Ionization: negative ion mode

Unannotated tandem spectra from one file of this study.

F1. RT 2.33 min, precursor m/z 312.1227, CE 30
> 96.8600	314
> 297.0974	999
> 312.1221	606

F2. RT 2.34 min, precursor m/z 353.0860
> 353.0863	999

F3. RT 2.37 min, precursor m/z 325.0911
> 161.0425	21
> 163.0369	74
> 164.0405	8
> 167.0334	8
> 325.0912	999

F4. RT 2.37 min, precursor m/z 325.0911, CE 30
> 119.0472	658
> 163.0370	999

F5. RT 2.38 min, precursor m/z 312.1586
> 312.1586	999

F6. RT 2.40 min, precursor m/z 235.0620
> 235.0620	999

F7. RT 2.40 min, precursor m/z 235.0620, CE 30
> 96.8603	307
> 105.0349	999
> 193.0509	292

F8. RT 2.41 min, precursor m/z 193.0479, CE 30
> 90.9306	85
> 96.8616	89
> 117.0317	116
> 134.0345	999
> 193.0478	100

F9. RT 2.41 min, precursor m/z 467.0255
> 367.1036	999
> 368.1039	178
> 369.1053	23
> 435.0881	24

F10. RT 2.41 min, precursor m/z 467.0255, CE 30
> 72.2816	762
> 96.8580	999

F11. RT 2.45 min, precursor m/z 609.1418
> 609.1420	999

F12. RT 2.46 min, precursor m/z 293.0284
> 133.0261	260
> 134.0287	15
> 137.0212	19
> 141.0177	17
> 143.0224	19
> 293.0286	999

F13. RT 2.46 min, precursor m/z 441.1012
> 133.0261	260
> 177.0163	892
> 178.0192	63
> 293.0286	999
> 294.0321	119
> 295.0440	343
> 296.0476	43
> 441.1014	874

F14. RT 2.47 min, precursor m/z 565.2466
> 565.2468	999

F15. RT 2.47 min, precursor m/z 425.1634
> 425.1641	999

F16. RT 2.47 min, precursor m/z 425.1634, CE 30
> 72.5369	771
> 96.8573	865
> 379.1588	999

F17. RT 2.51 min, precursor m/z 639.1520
> 639.1531	999

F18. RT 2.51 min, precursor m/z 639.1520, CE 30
> 96.8557	291
> 96.8624	999

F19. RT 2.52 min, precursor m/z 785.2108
> 267.0489	39
> 785.2129	999

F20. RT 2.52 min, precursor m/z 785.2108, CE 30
> 315.0490	999

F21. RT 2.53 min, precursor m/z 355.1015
> 354.0961	36
> 355.1017	999

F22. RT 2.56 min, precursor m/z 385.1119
> 385.1119	999

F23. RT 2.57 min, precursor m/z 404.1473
> 404.1479	999

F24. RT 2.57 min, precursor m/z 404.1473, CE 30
> 96.8565	212
> 96.8633	269
> 128.0321	388
> 143.0436	505
> 272.0861	341
> 306.0739	999

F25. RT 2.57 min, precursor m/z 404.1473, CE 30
> 96.8577	694
> 128.0322	385
> 143.0430	608
> 306.0741	999

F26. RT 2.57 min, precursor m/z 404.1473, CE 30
> 72.9986	684
> 96.8588	999
> 306.0738	583

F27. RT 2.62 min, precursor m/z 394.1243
> 326.1385	999
> 327.1411	187
> 394.1243	48

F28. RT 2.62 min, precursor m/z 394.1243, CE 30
> 326.1378	999

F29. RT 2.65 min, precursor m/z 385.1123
> 385.1124	999

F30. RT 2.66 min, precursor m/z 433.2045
> 433.2056	999

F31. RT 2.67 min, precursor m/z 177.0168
> 133.0121	363
> 133.0262	494
> 134.0292	28
> 177.0168	999

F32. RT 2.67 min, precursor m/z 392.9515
> 392.9510	999

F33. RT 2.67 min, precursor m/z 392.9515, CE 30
> 116.9253	999

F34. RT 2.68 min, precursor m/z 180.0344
> 133.0121	735
> 133.0262	999
> 134.0139	21
> 134.0292	56
> 180.0344	37

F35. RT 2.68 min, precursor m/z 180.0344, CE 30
> 96.8606	86
> 135.0429	108
> 136.0456	999
> 180.0351	190

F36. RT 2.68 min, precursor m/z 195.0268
> 133.0121	363
> 133.0262	494
> 134.0292	28
> 177.0168	999
> 178.0191	69
> 179.0321	275
> 195.0268	26

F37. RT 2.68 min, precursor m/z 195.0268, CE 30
> 95.0475	22
> 96.8599	54
> 105.0317	122
> 107.0471	34
> 123.0418	96
> 130.9895	21
> 133.0265	999
> 151.0371	48
> 195.0268	30

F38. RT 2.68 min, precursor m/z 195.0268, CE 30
> 72.8910	70
> 96.8577	101
> 107.0468	76
> 123.0420	999
> 130.9896	258
> 133.0266	654
> 151.0372	150

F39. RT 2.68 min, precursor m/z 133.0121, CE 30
> 71.0114	657
> 72.9907	66
> 95.0476	68
> 96.8589	107
> 105.0317	183
> 115.0007	999
> 133.0115	132

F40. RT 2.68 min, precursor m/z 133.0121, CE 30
> 71.0113	818
> 115.0008	999

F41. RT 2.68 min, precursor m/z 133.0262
> 133.0121	735
> 133.0262	999

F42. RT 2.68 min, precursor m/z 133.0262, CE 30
> 71.0114	727
> 72.9906	125
> 96.8631	78
> 105.0317	156
> 115.0007	999
> 133.0261	187

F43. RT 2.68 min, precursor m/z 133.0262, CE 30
> 71.0115	623
> 96.8613	753
> 105.0317	999
> 115.0010	779
> 133.0270	865

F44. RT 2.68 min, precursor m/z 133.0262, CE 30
> 71.0113	606
> 105.0317	205
> 115.0007	999
> 133.0263	233

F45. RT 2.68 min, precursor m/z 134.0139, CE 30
> 116.0041	999

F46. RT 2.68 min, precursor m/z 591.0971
> 133.0121	243
> 133.0262	330
> 177.0168	668
> 178.0191	46
> 179.0321	184
> 293.0296	358
> 294.0327	38
> 295.0444	999
> 296.0470	122
> 311.0387	21
> 591.0973	670

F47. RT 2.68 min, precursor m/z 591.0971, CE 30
> 72.1929	732
> 96.8609	999
> 133.0115	294

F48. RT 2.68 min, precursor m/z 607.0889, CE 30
> 72.1940	614
> 96.8614	999
> 133.0263	396
> 195.0273	462

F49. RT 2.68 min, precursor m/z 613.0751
> 133.0121	243
> 133.0262	330
> 179.0321	184
> 295.0444	999
> 296.0470	122
> 311.0387	21
> 591.0973	670
> 592.0990	144
> 593.0977	27

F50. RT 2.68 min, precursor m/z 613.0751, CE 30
> 72.1736	851
> 96.8630	999

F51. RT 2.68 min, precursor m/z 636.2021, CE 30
> 73.0002	511
> 96.8603	999
> 133.0112	490

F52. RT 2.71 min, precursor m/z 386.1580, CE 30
> 325.1289	474
> 340.1540	999

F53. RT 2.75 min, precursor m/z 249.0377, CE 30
> 96.8602	291
> 109.0264	504
> 161.0577	999

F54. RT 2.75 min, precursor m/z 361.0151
> 249.0378	516
> 250.0401	67
> 317.0259	999
> 318.0304	118
> 361.0151	559

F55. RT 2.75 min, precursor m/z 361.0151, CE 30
> 96.8600	999
> 177.0161	982

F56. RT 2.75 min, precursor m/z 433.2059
> 433.2059	999

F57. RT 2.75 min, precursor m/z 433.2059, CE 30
> 96.8606	717
> 433.2066	999

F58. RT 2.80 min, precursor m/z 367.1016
> 367.1016	999

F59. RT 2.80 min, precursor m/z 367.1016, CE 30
> 173.0421	999

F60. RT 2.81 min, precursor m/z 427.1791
> 423.1756	235
> 424.1803	54
> 425.1747	70
> 427.1793	999
